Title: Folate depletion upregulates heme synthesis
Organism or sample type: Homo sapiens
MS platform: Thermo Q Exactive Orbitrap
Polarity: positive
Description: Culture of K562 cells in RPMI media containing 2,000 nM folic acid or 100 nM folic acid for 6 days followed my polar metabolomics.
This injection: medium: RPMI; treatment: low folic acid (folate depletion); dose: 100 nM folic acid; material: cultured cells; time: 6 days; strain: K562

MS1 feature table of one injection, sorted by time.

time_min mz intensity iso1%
6.91 271.045 8.5e5 15
6.91 232.082 7.0e5 -
6.91 194.049 6.1e5 -
6.91 214.071 6.0e5 -
6.91 307.114 5.2e5 13
6.91 306.082 4.7e5 -
6.91 228.098 3.9e5 -
6.91 392.119 2.1e5 -
6.91 216.098 2.0e5 -
6.91 436.109 1.6e5 -
6.91 239.019 1.6e5 -
6.91 251.066 1.6e5 -
6.91 322.161 1.4e5 -
6.91 218.103 1.4e5 -
6.91 230.027 1.3e5 -
6.91 214.180 1.2e5 -
6.91 155.107 1.1e5 -
6.91 224.056 1.1e5 -
6.91 213.040 9.7e4 -
6.91 146.118 9.4e4 -
6.91 243.061 9.2e4 -
6.91 121.040 9.2e4 -
6.94 446.130 6.1e5 -
6.94 218.114 4.7e5 -
6.94 125.035 4.7e5 -
6.94 399.145 4.3e5 -
6.94 186.051 3.6e5 -
6.94 356.218 2.6e5 -
6.94 190.082 1.8e5 -
6.94 174.059 1.7e5 -
6.94 169.061 1.5e5 -
6.94 412.148 1.4e5 -
6.94 118.082 1.4e5 -
6.94 367.087 1.3e5 -
6.94 196.072 1.3e5 -
6.94 244.093 1.2e5 -
6.94 197.056 1.2e5 -
6.94 331.077 1.2e5 -
6.94 178.123 1.0e5 -
6.94 260.124 1.0e5 -
6.94 332.098 9.9e4 -
6.94 118.122 9.8e4 -
6.94 274.067 9.8e4 -
6.94 288.203 9.7e4 -
6.94 360.093 9.5e4 -
6.94 113.108 9.2e4 -
6.98 290.135 1.2e6 12
6.98 77.091 8.1e5 -
6.98 272.088 3.3e5 -
6.98 211.012 2.7e5 -
6.98 90.091 2.5e5 -
6.98 276.119 1.5e5 -
6.98 221.056 1.3e5 -
7.02 406.039 1.8e5 -
7.02 359.061 1.7e5 -
7.02 245.063 9.3e4 -
7.05 127.050 1.5e6 6
7.05 384.056 1.1e6 16
7.05 118.050 7.6e5 -
7.05 136.061 5.8e5 -
7.05 134.061 4.3e5 -
7.05 200.165 2.2e5 -
7.05 240.034 1.8e5 -
7.05 158.045 1.8e5 -
7.05 283.091 1.5e5 -
7.05 163.133 1.3e5 -
7.05 133.059 1.2e5 -
7.05 234.185 1.1e5 -
7.09 186.040 1.5e6 8
7.09 217.082 1.5e6 9
7.09 187.072 4.8e5 -
7.09 218.066 3.3e5 -
7.09 217.119 2.7e5 -
7.09 194.118 2.6e5 -
7.09 315.130 2.6e5 -
7.09 233.113 2.0e5 -
7.09 373.086 1.8e5 -
7.09 124.040 1.4e5 -
7.09 100.039 1.3e5 -
7.09 152.082 1.2e5 -
7.09 357.114 1.1e5 -
7.09 150.019 1.1e5 -
7.09 252.997 9.8e4 -
7.09 302.087 9.5e4 -
7.09 297.108 9.3e4 -
7.13 200.056 8.5e5 -
7.13 202.071 6.4e5 -
7.13 168.029 3.4e5 -
7.13 200.103 3.0e5 -
7.13 122.024 1.9e5 -
7.13 142.098 1.8e5 -
7.13 277.180 1.1e5 -
7.13 109.101 1.1e5 -
7.13 187.127 1.0e5 -
7.16 277.103 8.1e5 11
7.16 162.040 3.1e5 -
7.16 174.076 2.7e5 -
7.16 161.056 2.2e5 -
7.16 179.107 1.3e5 -
7.16 286.661 1.2e5 -
7.16 228.087 9.4e4 -
7.20 184.061 1.0e6 -
7.20 116.079 4.0e5 -
7.20 299.087 3.8e5 -
7.20 99.019 1.7e5 -
7.20 371.109 1.3e5 -
7.20 333.130 1.0e5 -
7.20 159.117 9.9e4 -
7.20 261.072 9.3e4 -
7.23 292.114 1.1e6 15
7.23 116.038 5.6e5 -
7.23 288.119 5.1e5 -
7.23 116.036 4.1e5 -
7.23 327.158 3.3e5 -
7.23 177.025 2.7e5 -
7.23 257.149 2.4e5 -
7.23 82.014 2.1e5 -
7.23 237.196 1.9e5 -
7.23 203.139 1.0e5 -
7.27 71.069 7.8e5 -
7.27 170.093 6.2e5 -
7.27 160.035 5.3e5 -
7.27 366.096 4.8e5 -
7.27 231.134 4.4e5 -
7.27 786.164 3.8e5 35
7.27 250.051 3.5e5 -
7.27 75.076 3.4e5 -
7.27 215.103 3.1e5 -
7.27 239.064 2.9e5 -
7.27 368.167 2.6e5 -
7.27 121.081 2.2e5 -
7.27 220.093 1.9e5 -
7.27 310.176 1.7e5 -
7.27 171.138 1.5e5 -
7.27 228.232 1.5e5 -
7.27 420.319 1.5e5 -
7.27 154.027 1.3e5 -
7.27 215.139 1.3e5 -
7.27 344.109 9.4e4 -
7.31 117.068 1.5e6 8
7.31 138.053 1.2e6 -
7.31 116.065 9.2e5 -
7.31 129.139 6.8e5 -
7.31 180.066 3.6e5 -
7.31 177.128 3.1e5 -
7.31 112.112 1.9e5 -
7.31 297.080 1.5e5 -
7.31 365.082 1.5e5 -
7.31 433.332 1.2e5 -
7.31 305.098 1.0e5 -
7.31 210.197 9.8e4 -
7.34 134.081 1.1e6 -
7.34 95.024 8.1e5 -
7.34 116.038 7.3e5 -
7.34 285.049 2.7e5 -
7.34 354.202 2.2e5 -
7.34 158.093 1.9e5 -
7.34 167.104 1.4e5 -
7.34 187.127 1.4e5 -
7.34 203.223 1.2e5 -
7.38 113.035 1.4e6 -
7.38 135.102 1.1e5 -
7.38 268.045 1.0e5 -
7.41 116.076 1.1e6 -
7.41 152.048 9.4e5 -
7.41 194.085 5.3e5 -
7.41 199.181 3.3e5 -
7.41 169.061 3.1e5 -
7.41 130.159 2.2e5 -
7.41 214.035 1.9e5 -
7.41 189.124 1.6e5 -
7.41 224.055 1.5e5 -
7.41 211.072 1.5e5 -
7.41 195.123 1.2e5 -
7.41 400.135 1.1e5 -
7.41 204.063 9.8e4 -
7.41 201.051 9.6e4 -
7.41 254.972 9.2e4 -
7.41 194.066 9.2e4 -
7.45 150.998 4.3e5 -
7.45 232.082 3.9e5 -
7.45 158.154 2.3e5 -
7.45 331.077 2.0e5 -
7.45 331.002 1.9e5 -
7.45 303.082 1.4e5 -
7.45 235.039 1.4e5 -
7.45 297.108 1.2e5 -
7.45 209.154 1.2e5 -
7.45 409.270 1.1e5 -
7.45 316.114 1.0e5 -
7.49 402.144 4.6e5 17
7.49 203.067 4.1e5 -
7.49 121.065 2.9e5 -
7.49 294.082 2.6e5 -
7.49 142.096 2.6e5 -
7.49 235.030 2.2e5 -
7.49 243.028 2.1e5 -
7.49 878.319 1.7e5 118
7.49 254.033 1.6e5 -
7.49 91.054 1.5e5 -
7.49 251.000 1.5e5 -
7.49 420.114 1.3e5 -
7.49 155.107 1.2e5 -
7.49 788.615 1.2e5 -
7.49 292.034 1.2e5 -
7.49 420.332 1.1e5 -
7.49 188.092 1.1e5 -
7.49 394.135 1.1e5 -
7.49 132.102 1.0e5 -
7.49 392.119 1.0e5 -
7.49 255.017 9.6e4 -
7.52 424.139 1.2e6 18
7.52 174.085 1.2e6 -
7.52 273.108 1.1e6 10
7.52 145.100 1.0e6 -
7.52 354.103 8.8e5 12
7.52 308.091 7.9e5 9
7.52 188.102 7.5e5 -
7.52 243.098 6.0e5 -
7.52 330.073 5.5e5 -
7.52 334.077 5.0e5 -
7.52 316.066 3.6e5 -
7.52 312.083 3.5e5 -
7.52 238.073 3.4e5 -
7.52 130.068 3.3e5 -
7.52 251.008 2.4e5 -
7.52 191.105 2.3e5 -
7.52 124.024 2.2e5 -
7.52 265.010 2.1e5 -
7.52 118.065 2.0e5 -
7.52 250.164 1.9e5 -
7.52 141.066 1.7e5 -
7.52 305.050 1.7e5 -
7.52 183.078 1.6e5 -
7.52 446.121 1.6e5 -
7.52 175.058 1.4e5 -
7.52 322.077 1.3e5 -
7.52 233.077 1.3e5 -
7.52 139.123 1.3e5 -
7.52 242.077 1.3e5 -
7.52 137.060 1.3e5 -
7.52 663.454 1.3e5 -
7.52 186.008 1.2e5 -
7.52 762.592 1.2e5 -
7.52 533.162 1.1e5 -
7.52 360.093 1.1e5 -
7.52 314.051 1.1e5 -
7.52 342.103 1.1e5 -
7.52 173.081 1.0e5 -
7.52 787.604 1.0e5 -
7.52 536.166 9.7e4 -
7.52 459.125 9.6e4 -
7.56 229.155 1.5e6 12
7.56 242.030 1.4e6 9
7.56 343.234 5.4e5 16
7.56 374.070 5.2e5 -
7.56 369.114 4.9e5 -
7.56 190.071 3.9e5 -
7.56 263.124 3.3e5 -
7.56 209.045 2.9e5 -
7.56 245.113 2.6e5 -
7.56 364.117 2.1e5 -
7.56 394.098 2.1e5 -
7.56 127.076 1.9e5 -
7.56 330.093 1.8e5 -
7.56 246.061 1.3e5 -
7.56 290.135 1.3e5 -
7.56 253.082 1.2e5 -
7.56 264.012 1.2e5 -
7.56 328.124 1.1e5 -
7.56 146.981 1.0e5 -
7.56 171.138 1.0e5 -
7.56 197.092 9.8e4 -
7.56 244.166 9.5e4 -
7.59 171.077 1.3e6 -
7.59 157.061 1.2e6 7
7.59 301.053 1.7e5 -
7.59 172.121 1.6e5 -
7.59 197.053 1.4e5 -
7.59 288.071 1.1e5 -
7.63 271.045 6.6e5 12
7.63 139.050 2.9e5 -
7.63 296.098 2.6e5 -
7.63 284.197 2.4e5 -
7.63 266.087 1.5e5 -
7.63 315.119 1.4e5 -
7.63 143.082 1.1e5 -
7.67 260.076 4.5e5 -
7.67 229.082 4.2e5 -
7.67 339.264 2.9e5 -
7.67 153.066 2.8e5 -
7.67 213.040 2.6e5 -
7.67 317.098 2.4e5 -
7.67 236.077 1.8e5 -
7.67 257.077 1.8e5 -
7.67 349.070 1.8e5 -
7.67 243.061 1.7e5 -
7.67 222.038 1.6e5 -
7.67 393.093 1.5e5 -
7.67 316.103 1.5e5 -
7.67 344.061 1.5e5 -
7.67 329.098 1.4e5 -
7.67 199.035 1.3e5 -
7.67 350.109 1.3e5 -
7.67 281.063 1.2e5 -
7.67 285.071 1.2e5 -
7.67 148.097 1.2e5 -
7.67 146.081 1.1e5 -
7.67 301.103 1.0e5 -
7.67 172.080 9.9e4 -
7.67 293.027 9.7e4 -
7.70 252.072 8.6e5 -
7.70 273.001 4.2e5 -
7.70 235.045 3.7e5 -
7.70 200.056 3.6e5 -
7.70 280.103 3.1e5 -
7.70 235.129 2.8e5 -
7.70 217.034 1.6e5 -
7.70 230.114 1.4e5 -
7.70 154.050 1.4e5 -
7.70 174.040 1.4e5 -
7.70 323.051 1.3e5 -
7.70 878.153 1.2e5 -
7.70 155.034 1.1e5 -
7.70 239.078 1.0e5 -
7.70 390.103 9.9e4 -
7.70 222.043 9.7e4 -
7.74 202.071 1.3e6 9
7.74 274.104 4.5e5 -
7.74 315.174 3.0e5 26
7.74 148.061 2.9e5 -
7.74 177.087 2.8e5 -
7.74 144.029 2.6e5 -
7.74 279.071 1.4e5 -
7.74 233.063 1.4e5 -
7.74 188.056 1.4e5 -
7.74 214.180 1.1e5 -
7.74 193.082 1.1e5 -
7.74 261.121 1.0e5 -
7.74 308.061 9.9e4 -
7.74 184.074 9.6e4 -
7.78 366.133 7.9e5 15
7.78 302.136 2.2e5 -
7.78 270.109 1.2e5 -
7.78 113.071 1.1e5 -
7.78 296.073 1.0e5 -
7.78 226.119 9.7e4 -
7.81 405.570 2.9e5 27
7.85 264.108 1.0e6 11
7.85 212.056 9.1e5 11
7.85 810.134 6.4e5 26
7.85 192.087 3.3e5 -
7.85 246.097 3.2e5 -
7.85 147.169 2.4e5 -
7.85 226.035 2.2e5 -
7.85 204.098 1.9e5 -
7.85 449.040 1.5e5 -
7.85 279.159 1.2e5 -
7.85 203.184 1.1e5 -
7.88 236.014 7.4e5 -
7.88 90.032 6.2e5 -
7.88 111.017 6.1e5 -
7.88 89.037 5.9e5 -
7.88 244.082 5.4e5 -
7.88 89.012 2.3e5 -
7.88 205.082 1.8e5 -
7.88 97.991 1.7e5 -
7.88 134.093 1.3e5 -
7.88 100.039 1.2e5 -
7.88 88.076 1.2e5 -
7.88 89.039 1.2e5 -
7.88 222.085 1.2e5 -
7.88 209.154 1.0e5 -
7.88 262.056 9.3e4 -
7.92 385.129 1.5e6 16
7.92 337.103 8.7e5 20
7.92 277.103 5.8e5 -
7.92 365.083 2.8e5 -
7.92 168.066 2.4e5 -
7.92 312.048 1.4e5 -
7.92 194.041 1.2e5 -
7.92 203.223 1.1e5 -
7.96 198.089 4.8e5 -
7.96 315.082 3.3e5 -
7.96 213.124 3.1e5 -
7.96 261.083 1.4e5 -
7.96 136.062 1.4e5 -
7.96 130.061 1.2e5 -
7.96 261.061 1.1e5 -
7.99 173.092 9.0e5 9
7.99 147.023 7.9e5 -
7.99 230.186 5.4e5 -
7.99 249.108 5.1e5 -
7.99 304.066 4.0e5 -
7.99 172.133 3.0e5 -
7.99 141.030 2.4e5 -
7.99 197.053 1.8e5 -
7.99 189.179 1.8e5 -
7.99 262.105 1.6e5 -
7.99 182.093 1.5e5 -
